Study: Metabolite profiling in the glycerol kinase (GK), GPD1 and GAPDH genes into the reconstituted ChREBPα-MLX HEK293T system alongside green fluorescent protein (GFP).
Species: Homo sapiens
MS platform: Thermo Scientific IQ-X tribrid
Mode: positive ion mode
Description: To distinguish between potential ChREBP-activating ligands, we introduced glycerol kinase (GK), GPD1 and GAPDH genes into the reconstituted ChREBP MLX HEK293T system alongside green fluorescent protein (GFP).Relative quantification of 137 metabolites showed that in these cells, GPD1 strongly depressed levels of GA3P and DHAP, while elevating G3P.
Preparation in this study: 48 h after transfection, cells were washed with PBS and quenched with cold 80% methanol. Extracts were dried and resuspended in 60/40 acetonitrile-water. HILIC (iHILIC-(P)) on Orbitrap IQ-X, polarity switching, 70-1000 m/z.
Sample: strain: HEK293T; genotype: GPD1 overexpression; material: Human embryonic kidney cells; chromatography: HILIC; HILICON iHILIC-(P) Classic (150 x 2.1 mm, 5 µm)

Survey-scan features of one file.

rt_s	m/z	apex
453	233.059	7.4e5
454	308.091	1.7e8
454	615.176	5.0e6
454	179.049	3.1e6
454	330.074	1.5e6
454	77.022	7.7e5
454	77.023	7.2e5
456	102.055	1.2e7
456	133.061	8.1e6
456	101.071	6.5e6
456	130.057	8.0e5
457	346.047	2.9e6
457	87.055	9.9e5
458	147.077	6.2e8
458	130.050	3.0e8
458	84.044	3.3e7
458	114.066	4.0e6
458	171.149	1.3e6
458	131.047	1.2e6
458	375.200	1.1e6
460	148.061	2.8e8
460	120.066	7.4e6
460	236.150	2.3e6
460	149.058	1.2e6
460	702.073	7.3e5
460	171.113	7.2e5
460	110.071	7.1e5
461	194.048	6.6e6
461	73.790	1.5e6
461	177.022	1.2e6
461	132.102	9.5e5
461	268.104	7.1e5
463	664.117	7.3e7
463	73.791	1.5e6
463	170.058	1.1e6
463	686.099	7.0e5
464	90.055	2.1e7
464	123.055	9.9e6
464	146.093	6.4e6
464	249.054	6.9e5
468	87.044	6.3e6
470	134.045	6.4e6
470	117.066	2.1e6
470	162.113	1.4e6
471	132.077	3.4e7
471	90.055	2.7e7
471	274.069	1.2e6
471	144.066	7.5e5
473	104.071	8.0e7
473	87.044	2.4e7
473	86.060	1.3e7
473	228.100	1.2e7
473	245.114	6.1e6
473	162.076	5.5e6
473	106.050	3.8e6
473	323.146	1.7e6
473	310.114	9.7e5
473	285.120	9.5e5
474	212.095	5.4e6
474	76.039	4.0e6
476	156.042	4.4e6
476	768.123	1.1e6
477	118.086	3.1e6
477	339.109	2.6e6
477	192.033	1.5e6
479	262.051	4.0e6
480	222.029	1.9e6
480	206.055	1.9e6
482	184.073	3.1e8
482	367.140	6.3e7
482	216.063	1.3e7
482	550.206	4.0e6
482	399.130	2.1e6
482	198.053	1.8e6
482	86.096	9.4e5
482	185.071	8.3e5
483	98.984	8.8e5
485	184.081	2.1e6
485	309.130	6.7e5
486	356.087	8.7e5
488	173.021	1.6e7
488	98.984	4.3e6
488	345.035	3.3e6
488	364.073	1.0e6
488	227.114	7.3e5
489	361.184	1.9e6
489	470.144	8.2e5
489	353.021	7.9e5
489	231.098	7.6e5
492	176.103	5.3e6
492	159.077	2.7e6
495	260.053	1.0e6
500	608.090	1.3e7
500	204.087	1.3e7
500	186.077	4.9e6
500	138.055	2.7e6
500	90.055	1.3e6
500	168.066	1.2e6
500	405.010	1.0e6
500	144.066	8.8e5
501	258.110	3.3e6
501	819.126	3.3e6
501	616.046	9.4e5
501	216.015	6.7e5
502	212.043	1.1e8
502	90.055	1.8e6
502	395.110	1.3e6
502	213.041	1.1e6
504	423.080	1.5e7
504	634.116	2.8e6
504	194.033	1.3e6
504	845.152	8.1e5
504	290.021	6.7e5
507	114.066	9.2e6
507	239.032	8.1e5
509	132.077	1.8e7
510	147.077	3.5e6
510	324.060	1.6e6
510	130.050	1.6e6
510	615.156	8.6e5
510	162.113	7.3e5
510	277.140	6.7e5
515	98.984	7.4e5
516	335.074	2.4e6
518	428.038	1.3e7
518	209.059	8.7e5
519	136.062	1.1e6
521	249.080	7.2e5
524	205.082	1.5e6
524	263.124	8.0e5
525	248.077	7.3e6
528	202.071	7.7e5
530	385.128	8.1e5
531	298.097	8.4e5
533	191.067	1.1e6
534	399.145	8.0e6
536	223.075	6.0e7
536	134.027	2.8e6
536	160.043	1.1e6
536	261.031	1.1e6
536	245.057	8.5e5
536	178.054	7.4e5
541	243.074	7.3e5
544	405.011	3.5e6
544	584.090	1.3e6
544	422.037	6.6e5
561	228.100	1.6e7
561	405.010	1.5e6
561	422.037	1.5e6
561	225.016	7.0e5
563	243.074	1.0e6
564	277.104	9.5e5
566	104.107	2.9e7
567	123.040	8.2e5
569	508.004	1.2e7
569	529.973	1.1e7
569	571.000	2.5e6
572	104.107	4.2e7
572	105.110	2.7e6
573	305.098	5.4e6
573	148.061	3.4e6
573	136.062	2.1e6
575	343.055	1.0e6
575	238.038	8.2e5
579	228.100	1.1e7
579	212.096	4.4e6
579	123.055	1.3e6
586	147.077	1.2e6
586	277.104	9.5e5
587	132.077	3.5e6
590	263.088	3.0e6
590	245.077	1.4e6
592	249.072	1.6e6
592	618.075	7.5e5
592	617.950	7.1e5
592	706.085	7.0e5
593	613.161	1.2e7
593	242.642	9.1e6
593	484.278	9.8e5
593	307.084	8.4e5
593	706.228	7.7e5
596	265.112	7.5e6
596	122.071	1.1e6
598	104.071	1.0e6
598	274.041	8.5e5
599	256.031	3.2e6
599	171.113	8.6e5
610	484.977	2.6e6
610	506.946	1.7e6
610	502.003	1.3e6
610	524.957	9.2e5
610	444.033	8.9e5
615	104.107	4.0e6
618	260.197	1.4e6
629	250.039	2.5e6
631	483.993	1.6e6
631	505.962	8.9e5
636	466.114	7.2e5
642	175.144	2.2e6
645	132.077	2.8e6
